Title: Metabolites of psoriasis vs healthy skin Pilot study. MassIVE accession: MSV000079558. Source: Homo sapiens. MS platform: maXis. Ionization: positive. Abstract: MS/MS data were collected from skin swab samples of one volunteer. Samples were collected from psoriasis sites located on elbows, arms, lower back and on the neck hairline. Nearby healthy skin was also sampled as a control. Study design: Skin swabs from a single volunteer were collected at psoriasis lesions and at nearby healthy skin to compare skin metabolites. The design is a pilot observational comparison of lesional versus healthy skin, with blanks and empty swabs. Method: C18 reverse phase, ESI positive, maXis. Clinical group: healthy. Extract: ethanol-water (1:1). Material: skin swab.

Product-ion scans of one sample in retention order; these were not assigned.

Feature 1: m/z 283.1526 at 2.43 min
ProductMz,intensity
89.0625,233
111.0816,251
139.0757,211
155.0633,199
188.0629,211
231.1365,199
247.1328,272
249.1144,211
267.1595,230
283.1534,1000

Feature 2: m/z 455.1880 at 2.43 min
ProductMz,intensity
233.0840,204
237.1043,149
238.1371,159
239.0888,1000
241.0418,178
267.1250,164
291.0036,146
393.2024,175
439.1374,196
452.3029,178

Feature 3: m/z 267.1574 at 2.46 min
ProductMz,intensity
135.0725,354
199.0808,464
218.8993,398
234.0683,409
249.1135,729
249.1510,370
251.1328,387
253.8336,481
265.1532,387
267.1560,1000

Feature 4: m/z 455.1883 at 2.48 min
ProductMz,intensity
168.1386,105
185.1139,118
237.1106,128
239.0883,1000
241.0356,122
241.1097,156
241.1508,286
291.0748,120
317.0536,118
448.7248,115

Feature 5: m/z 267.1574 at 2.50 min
ProductMz,intensity
101.0562,262
145.0990,293
157.0560,538
181.0870,307
201.0802,302
213.1087,262
231.1232,440
249.1105,431
249.1413,293
267.1554,1000

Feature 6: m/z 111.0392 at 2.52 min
ProductMz,intensity
99.0123,1000

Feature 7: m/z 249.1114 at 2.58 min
ProductMz,intensity
111.0802,468
139.0089,571
141.0520,460
177.1256,460
185.0409,500
195.1012,1000
213.1121,786
230.1161,532
231.0580,468
249.1107,611

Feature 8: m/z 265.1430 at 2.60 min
ProductMz,intensity
129.0735,295
147.0790,396
149.0601,300
157.0127,290
159.0824,281
175.0747,304
181.0389,286
187.0746,401
247.1151,295
265.1414,1000

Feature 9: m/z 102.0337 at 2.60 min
ProductMz,intensity
82.0706,175
84.9591,437
88.0231,1000
97.0303,556

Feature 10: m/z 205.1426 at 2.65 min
ProductMz,intensity
86.0953,840
89.0063,580
97.0668,1000
109.1001,886
116.9891,534
130.0284,557
141.0954,443
142.0983,557
158.1184,985
193.0665,672

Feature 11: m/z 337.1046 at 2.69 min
ProductMz,intensity
122.0813,374
195.1317,354
219.0700,374
245.1113,395
265.1468,442
283.1457,326
283.1792,326
301.1351,367
305.1534,367
337.1069,1000

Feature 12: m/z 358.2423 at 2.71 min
ProductMz,intensity
103.0754,754
163.0741,588
221.1492,544
250.2610,579
266.0928,570
279.2056,667
280.1564,570
341.2160,1000
342.2187,833
358.2410,991

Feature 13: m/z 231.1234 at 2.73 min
ProductMz,intensity
112.0748,342
132.0468,342
149.0945,322
175.0925,424
176.0688,317
184.1710,327
194.1442,380
213.1110,1000
215.1258,585
231.1247,854

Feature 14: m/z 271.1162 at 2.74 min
ProductMz,intensity
111.0459,204
153.0523,197
165.0726,197
170.9990,207
217.1205,197
229.0347,197
235.1411,224
236.0738,237
253.1403,352
271.1165,1000

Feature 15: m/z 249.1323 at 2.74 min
ProductMz,intensity
95.1052,547
141.0873,547
157.0863,812
175.0962,590
177.1176,624
185.1186,1000
203.1375,590
205.0773,598
213.1121,744
231.1248,983

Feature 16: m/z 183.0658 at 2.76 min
ProductMz,intensity
95.0467,425
97.9687,324
104.0497,367
123.0430,928
125.0623,304
141.0519,338
141.9624,449
155.0736,1000
165.0952,498
183.0636,609

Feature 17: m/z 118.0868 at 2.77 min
ProductMz,intensity
82.0111,230
99.9461,240
100.9982,300
118.0865,1000

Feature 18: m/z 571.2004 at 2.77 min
ProductMz,intensity
181.0471,591
219.1025,1000
219.1434,494
220.1027,381
223.1125,398
237.1147,432
238.0909,392
239.1012,392
550.1998,381
569.1932,528

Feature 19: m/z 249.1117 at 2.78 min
ProductMz,intensity
109.0315,286
115.0726,312
139.0030,268
154.0599,307
171.0780,455
187.0772,381
199.0948,286
203.0951,286
231.1073,268
249.1138,1000

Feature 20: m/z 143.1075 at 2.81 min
ProductMz,intensity
81.0347,353
83.0858,220
91.0566,370
97.1020,353
102.0398,330
111.0376,324
123.0475,295
125.0557,312
125.0981,746
143.1106,1000

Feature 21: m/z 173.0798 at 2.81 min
ProductMz,intensity
88.0195,224
109.0627,147
111.0460,201
126.0983,125
139.0757,144
141.0094,233
155.0696,188
155.1064,156
156.1097,166
173.0787,1000

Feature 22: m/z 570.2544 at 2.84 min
ProductMz,intensity
177.0913,263
181.0519,404
183.0587,272
201.0915,290
219.1007,1000
237.1412,312
238.1096,268
267.1560,268
323.1475,346
323.1785,281

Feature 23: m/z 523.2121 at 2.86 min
ProductMz,intensity
169.0459,98
219.0998,79
220.0686,393
238.0795,377
239.0867,156
307.1125,1000
308.1145,177
309.1642,60
327.1653,55
520.3251,89

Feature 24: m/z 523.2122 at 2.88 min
ProductMz,intensity
169.0461,252
181.0533,190
219.1062,157
220.0655,186
238.0786,267
239.0810,243
307.1133,1000
307.1477,221
338.1173,167
520.3328,157

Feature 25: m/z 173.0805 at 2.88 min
ProductMz,intensity
97.8879,83
99.0498,184
101.0582,217
140.0362,235
150.0154,170
155.0716,365
173.0824,1000

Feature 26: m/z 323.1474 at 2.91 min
ProductMz,intensity
182.0513,663
223.0572,735
223.0898,855
261.1512,879
281.0688,868
299.0859,892
301.0798,916
307.1919,663
321.1623,1000
323.1484,819

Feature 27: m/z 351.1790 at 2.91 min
ProductMz,intensity
105.0682,512
111.0753,480
112.0833,561
142.0998,683
180.1119,463
220.0951,463
235.1279,480
237.0156,455
293.0963,618
351.1781,1000

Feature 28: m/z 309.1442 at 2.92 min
ProductMz,intensity
125.0623,215
137.0621,190
220.0669,207
240.0859,204
285.0790,195
287.0493,198
291.1318,198
293.8080,201
307.1518,269
309.1437,1000

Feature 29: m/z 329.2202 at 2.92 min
ProductMz,intensity
155.1058,544
171.0822,217
175.1220,376
207.0521,242
280.8855,220
293.1165,321
299.0686,287
311.1346,321
313.0908,223
329.2167,1000

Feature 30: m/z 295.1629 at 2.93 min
ProductMz,intensity
87.0441,287
101.0642,333
139.0523,325
197.0697,253
211.0752,578
255.0544,287
271.0905,274
279.1387,333
279.2055,329
295.1666,1000

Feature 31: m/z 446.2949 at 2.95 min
ProductMz,intensity
103.0768,301
177.1114,286
181.0529,330
195.0761,325
221.1406,291
302.0982,306
308.1577,315
392.1663,350
444.1715,388
446.3011,1000

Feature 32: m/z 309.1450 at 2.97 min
ProductMz,intensity
99.0439,100
109.1021,79
112.0496,79
123.0783,80
139.0530,87
238.9814,87
246.8166,93
280.0997,85
307.1562,161
309.1444,1000

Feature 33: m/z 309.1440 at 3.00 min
ProductMz,intensity
99.0805,81
121.0533,87
121.0992,98
207.0492,80
237.0889,78
251.1674,82
291.1357,110
307.1101,128
307.1529,177
309.1451,1000

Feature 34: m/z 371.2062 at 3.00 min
ProductMz,intensity
109.1021,224
114.1383,272
129.0531,235
191.1400,235
192.1446,346
209.1528,1000
282.1095,268
337.2041,232
351.2522,346
369.2284,945

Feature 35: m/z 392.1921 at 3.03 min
ProductMz,intensity
165.0492,590
165.8496,680
177.0938,869
193.1290,721
203.1234,688
226.8078,606
260.1519,1000
261.1567,590
353.1315,861
392.1905,746

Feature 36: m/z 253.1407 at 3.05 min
ProductMz,intensity
95.0877,375
129.0553,395
141.0518,388
167.1089,375
189.1575,474
198.0219,421
213.1172,415
216.9564,401
243.1263,441
253.1399,1000

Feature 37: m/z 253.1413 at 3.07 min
ProductMz,intensity
97.0655,151
167.0729,189
181.1002,212
182.1692,141
195.1704,176
195.9182,176
231.0275,128
237.1103,131
237.1623,199
253.1385,1000

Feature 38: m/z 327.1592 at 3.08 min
ProductMz,intensity
94.0438,377
133.0662,446
137.0590,646
163.0743,664
211.0675,495
237.0931,396
289.1481,377
295.1289,446
311.1298,595
327.1610,1000

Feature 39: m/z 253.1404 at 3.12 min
ProductMz,intensity
95.0509,188
109.0606,160
151.0789,248
189.1221,191
207.0979,191
213.0709,235
222.0784,201
236.1380,207
251.1328,326
253.1423,1000

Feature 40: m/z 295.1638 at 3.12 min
ProductMz,intensity
95.0819,126
125.0579,122
133.0645,163
139.0512,234
151.0398,147
157.1223,110
213.1086,116
234.0835,128
259.1344,110
295.1657,1000

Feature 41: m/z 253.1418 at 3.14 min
ProductMz,intensity
142.0548,146
169.0900,148
175.1021,174
188.1092,141
221.0724,178
229.0348,162
233.0961,153
236.1380,157
237.1227,157
253.1412,1000

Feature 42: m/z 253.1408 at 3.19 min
ProductMz,intensity
109.0730,225
135.0770,131
178.0924,178
178.9264,225
188.0900,202
195.0926,128
207.0949,140
209.1138,128
217.1321,190
253.1395,1000

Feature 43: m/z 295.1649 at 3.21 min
ProductMz,intensity
105.0681,130
118.0472,125
121.0370,255
139.0509,302
140.0573,108
189.1275,173
201.1252,141
211.0762,115
277.1555,265
295.1647,1000

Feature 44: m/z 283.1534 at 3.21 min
ProductMz,intensity
133.0653,255
147.1202,236
165.0955,226
183.1257,245
207.0978,318
207.1264,220
242.1139,239
261.0443,392
265.0334,233
283.1511,1000

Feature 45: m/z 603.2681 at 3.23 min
ProductMz,intensity
211.0918,60
227.0583,400
231.0610,62
245.0697,350
263.0790,334
264.0794,133
415.1632,1000
416.1688,247
417.1586,74
433.1758,137

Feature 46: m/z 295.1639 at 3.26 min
ProductMz,intensity
107.0522,241
110.9831,214
121.0379,319
131.0823,201
160.0840,220
223.1136,204
241.1096,201
241.1961,211
277.1526,526
295.1642,1000

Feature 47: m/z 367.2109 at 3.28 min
ProductMz,intensity
111.0774,224
119.0841,221
127.0757,235
173.0850,423
192.0614,243
223.1303,213
251.1769,217
349.1955,316
365.1949,239
367.2071,1000

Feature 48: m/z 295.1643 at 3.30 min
ProductMz,intensity
97.0655,285
107.0478,362
112.0832,255
121.0417,481
135.0829,268
181.1297,272
277.1548,1000
278.1627,255
279.1341,408
295.1670,757

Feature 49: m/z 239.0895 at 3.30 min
ProductMz,intensity
83.0477,179
123.0783,375
150.1956,199
163.0800,142
179.1047,162
194.1553,213
205.0773,182
219.1051,149
221.1580,236
239.0862,1000

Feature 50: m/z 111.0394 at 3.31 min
ProductMz,intensity
86.9996,908
88.0243,987
97.0302,1000
99.0082,750

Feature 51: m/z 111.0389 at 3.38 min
ProductMz,intensity
79.0181,89
87.0028,1000
96.0088,359
97.0088,375
99.0142,422

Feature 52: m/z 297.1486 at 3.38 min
ProductMz,intensity
113.0725,382
117.0665,387
175.1179,342
199.0752,347
205.1315,377
211.0782,512
278.1591,457
279.1346,477
295.1680,583
297.1503,1000

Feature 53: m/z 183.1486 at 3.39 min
ProductMz,intensity
97.9666,349
113.9651,247
125.9866,229
139.1108,223
141.9586,291
156.1392,596
159.9711,329
160.0789,298
177.9758,226
183.1472,1000

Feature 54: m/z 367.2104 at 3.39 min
ProductMz,intensity
109.0688,347
181.0494,460
197.1305,314
231.0729,318
294.1726,284
309.1652,397
331.1914,531
349.1875,368
365.1911,410
367.2104,1000

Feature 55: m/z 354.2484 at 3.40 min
ProductMz,intensity
165.1028,1000
183.0854,734
237.1103,691
258.1368,851
284.0327,723
295.0474,681
297.1445,723
313.0535,808
337.2211,766
348.3780,819

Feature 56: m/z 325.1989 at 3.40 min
ProductMz,intensity
99.0834,262
160.0789,271
199.0723,250
225.0776,254
251.1799,262
285.2770,328
289.1909,397
291.1922,438
323.1788,262
325.1964,1000

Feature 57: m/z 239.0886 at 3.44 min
ProductMz,intensity
107.0829,210
159.0344,198
181.1218,180
189.0921,187
195.1234,180
220.0922,247
221.1138,187
223.1136,198
229.1281,217
239.0883,1000

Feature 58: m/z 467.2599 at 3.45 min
ProductMz,intensity
95.0858,374
107.0479,392
144.1022,444
152.0800,374
241.1437,380
366.1004,538
378.1530,456
464.2955,433
465.2117,456
467.2573,1000

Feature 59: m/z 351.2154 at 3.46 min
ProductMz,intensity
123.0850,123
133.1227,139
147.0813,143
147.1175,119
161.0942,137
249.1552,123
333.2045,145
334.2006,162
334.2792,129
351.2131,1000

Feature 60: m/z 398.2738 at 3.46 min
ProductMz,intensity
147.1008,521
173.1190,335
227.1073,366
237.0982,319
239.0706,253
297.1980,253
316.1410,253
379.0968,292
381.2469,307
398.2776,1000

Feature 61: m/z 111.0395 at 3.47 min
ProductMz,intensity
88.0225,671
99.0182,712
100.0316,1000

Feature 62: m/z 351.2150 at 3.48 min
ProductMz,intensity
115.0747,72
115.1131,91
133.0952,91
155.1277,96
165.0212,75
183.0209,76
202.1048,79
292.1679,79
333.1934,74
351.2145,1000

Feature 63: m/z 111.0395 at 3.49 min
ProductMz,intensity
86.9997,855
88.0225,758
99.0118,1000

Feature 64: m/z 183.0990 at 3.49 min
ProductMz,intensity
95.0878,543
99.0459,514
102.9697,450
125.1357,500
137.0798,464
139.1156,450
147.0452,493
150.0666,457
159.9691,1000
183.0980,614

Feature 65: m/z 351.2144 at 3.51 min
ProductMz,intensity
91.0548,218
103.0735,222
129.0961,234
147.1070,205
221.0902,222
306.1754,212
331.2188,208
333.2137,257
349.2046,231
351.2146,1000

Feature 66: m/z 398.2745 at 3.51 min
ProductMz,intensity
103.0768,269
117.0924,361
147.1007,449
175.1113,319
208.1378,269
235.1341,386
337.1058,286
345.1096,294
387.1241,281
398.2744,1000

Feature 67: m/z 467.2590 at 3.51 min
ProductMz,intensity
99.0432,340
133.0936,315
161.0917,507
217.1060,547
223.1107,330
295.1557,325
349.2062,315
409.2411,365
449.2001,330
467.2595,1000

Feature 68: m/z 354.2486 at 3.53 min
ProductMz,intensity
103.0775,333
111.0879,186
123.0828,170
147.1021,192
173.1155,274
191.1286,167
235.1555,167
337.2238,199
349.9273,208
354.2465,1000

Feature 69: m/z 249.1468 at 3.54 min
ProductMz,intensity
173.1557,469
180.9426,393
189.0894,379
189.1304,552
193.1264,379
198.1564,421
222.9712,421
233.1599,379
236.7892,600
249.1439,1000

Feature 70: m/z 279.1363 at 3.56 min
ProductMz,intensity
137.0645,524
137.1297,444
170.1086,548
182.0540,508
205.2283,532
210.0349,605
211.0767,500
215.1799,548
233.1386,573
279.1373,1000

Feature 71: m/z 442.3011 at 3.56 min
ProductMz,intensity
103.0746,385
115.0349,290
129.0916,398
143.1096,335
157.0849,326
279.0960,303
311.2259,294
317.1386,303
427.1970,308
442.3027,1000

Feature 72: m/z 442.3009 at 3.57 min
ProductMz,intensity
103.0756,388
129.0925,242
147.0993,182
192.1524,234
217.0854,190
244.1599,187
395.2352,207
425.2721,306
427.2299,223
442.2982,1000

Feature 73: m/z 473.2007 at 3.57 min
ProductMz,intensity
95.0858,83
97.0714,101
129.1033,83
205.1258,86
249.1427,107
277.1400,97
379.2014,86
470.2785,84
471.2176,103
473.1992,1000

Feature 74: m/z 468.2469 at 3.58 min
ProductMz,intensity
140.0684,290
155.0670,357
173.0787,1000
227.1283,298
255.0164,307
339.1674,298
345.1539,378
433.2073,685
434.2147,420
466.2915,492

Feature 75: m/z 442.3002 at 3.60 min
ProductMz,intensity
103.0761,477
129.0894,444
133.0906,529
152.0531,444
205.0604,471
261.1545,608
316.2047,464
395.1760,477
399.1457,490
442.3006,1000

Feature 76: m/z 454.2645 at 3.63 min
ProductMz,intensity
155.0715,568
173.0800,336
199.0948,162
261.1349,179
305.1610,183
437.2409,324
438.2412,136
452.2408,136
452.2787,201
454.2633,1000

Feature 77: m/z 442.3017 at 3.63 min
ProductMz,intensity
140.0692,419
147.1004,264
215.1509,317
220.1483,245
229.1522,241
288.7260,245
344.1281,272
381.4501,249
387.2063,253
442.2984,1000

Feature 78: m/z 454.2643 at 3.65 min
ProductMz,intensity
131.0459,382
148.0667,376
153.0917,382
169.1015,344
241.0789,419
251.1266,446
281.1355,457
305.1535,371
452.2600,532
454.2610,1000

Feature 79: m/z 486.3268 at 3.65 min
ProductMz,intensity
129.0910,382
174.0672,324
195.1373,316
215.0954,342
247.1322,298
282.0396,307
317.1059,333
416.2157,312
476.2671,285
486.3251,1000

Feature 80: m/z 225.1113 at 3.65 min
ProductMz,intensity
99.0459,422
107.0849,415
123.1181,378
129.0667,452
131.0846,511
143.9567,489
153.0868,378
191.1011,422
191.1451,496
225.1093,1000

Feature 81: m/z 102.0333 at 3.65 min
ProductMz,intensity
79.0198,455
88.0236,1000
97.0303,744

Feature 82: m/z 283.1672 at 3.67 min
ProductMz,intensity
107.0502,1000
133.0677,248
153.0573,270
163.1546,263
189.1284,327
193.0849,317
261.1082,291
265.1371,237
266.7061,237
283.1696,503

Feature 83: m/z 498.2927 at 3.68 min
ProductMz,intensity
155.0682,932
173.0878,420
174.0672,449
261.0420,528
261.1306,580
317.1208,551
407.1244,472
463.2594,472
481.2582,767
498.2950,1000

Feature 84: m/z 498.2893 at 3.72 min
ProductMz,intensity
89.0615,272
155.0681,331
173.0829,499
261.1337,313
349.1851,235
393.2143,201
453.2124,300
465.2469,214
481.2623,427
498.2908,1000

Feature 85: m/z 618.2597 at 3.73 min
ProductMz,intensity
133.0529,380
185.1166,243
193.0518,239
217.1235,320
265.1565,303
335.1000,349
367.2060,257
486.2143,246
615.2362,313
618.2620,1000

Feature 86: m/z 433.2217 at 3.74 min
ProductMz,intensity
107.0516,602
167.0664,1000
173.1217,636
285.1128,559
291.1156,636
379.2146,610
397.2164,610
401.1839,958
417.2125,941
433.2266,822

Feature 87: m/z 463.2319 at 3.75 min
ProductMz,intensity
99.0796,406
107.0479,500
199.0793,475
239.1352,431
281.1517,1000
282.1565,594
283.1721,419
329.1093,456
391.2404,419
463.2279,619

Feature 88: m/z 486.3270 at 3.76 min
ProductMz,intensity
89.0593,68
103.0762,110
129.0922,109
147.1020,62
191.1273,47
423.0164,52
423.9368,47
449.2557,57
469.2979,97
486.3273,1000

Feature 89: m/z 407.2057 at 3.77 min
ProductMz,intensity
145.1062,292
153.0917,425
158.8589,230
159.1304,286
191.1507,240
251.1241,422
262.1804,227
384.0441,244
405.2443,305
407.2055,1000

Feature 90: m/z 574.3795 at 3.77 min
ProductMz,intensity
89.0569,222
103.0747,241
105.0702,323
143.1064,222
155.0980,222
175.0680,214
182.0943,222
182.1346,214
351.2189,269
574.3779,1000

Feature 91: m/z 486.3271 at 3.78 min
ProductMz,intensity
103.0775,104
133.0861,115
139.1110,104
147.1010,131
255.1245,107
364.1443,113
442.8029,134
472.2758,103
484.2952,112
486.3279,1000

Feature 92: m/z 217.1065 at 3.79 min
ProductMz,intensity
121.0818,205
135.0865,217
151.0473,270
157.0726,240
163.0532,228
173.0815,255
192.1552,289
204.2073,293
205.2199,247
217.1089,1000

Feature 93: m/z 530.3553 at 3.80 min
ProductMz,intensity
116.0793,224
129.0901,261
174.1172,302
303.1307,232
316.2013,235
317.1742,261
417.1777,261
456.2394,250
519.5106,250
530.3512,1000

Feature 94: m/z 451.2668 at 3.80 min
ProductMz,intensity
83.0497,185
103.0767,231
187.1019,204
212.1377,225
217.1032,182
225.1047,207
251.1236,252
273.0812,204
449.2593,316
451.2634,1000

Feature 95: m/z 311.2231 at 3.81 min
ProductMz,intensity
95.0878,444
101.0583,459
135.0796,474
147.0982,1000
215.1801,451
249.1020,564
272.1162,617
275.2042,819
309.2243,624
311.2275,767

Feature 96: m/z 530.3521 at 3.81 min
ProductMz,intensity
85.0673,192
103.0725,192
147.1026,201
221.1198,192
241.0852,216
305.1850,227
310.1573,198
346.6922,233
497.3105,300
530.3570,1000

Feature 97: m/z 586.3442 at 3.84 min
ProductMz,intensity
131.0551,290
156.0725,421
173.0815,348
195.0790,272
217.1046,355
261.1312,627
305.1588,348
375.2068,331
569.3137,486
586.3429,1000

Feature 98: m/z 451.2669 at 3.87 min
ProductMz,intensity
123.1226,279
124.0862,282
227.1265,604
245.1409,346
291.1361,286
413.2150,329
431.2242,293
449.2176,507
449.2647,646
451.2662,1000

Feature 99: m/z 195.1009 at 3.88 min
ProductMz,intensity
97.8723,344
107.0850,182
115.0749,378
133.1068,487
135.0473,263
183.0803,453
195.1030,1000

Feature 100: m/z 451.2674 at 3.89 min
ProductMz,intensity
103.0566,356
217.1442,338
227.1214,347
233.0762,333
289.0707,342
413.2028,414
431.2228,613
449.2249,590
449.2491,585
451.2665,1000
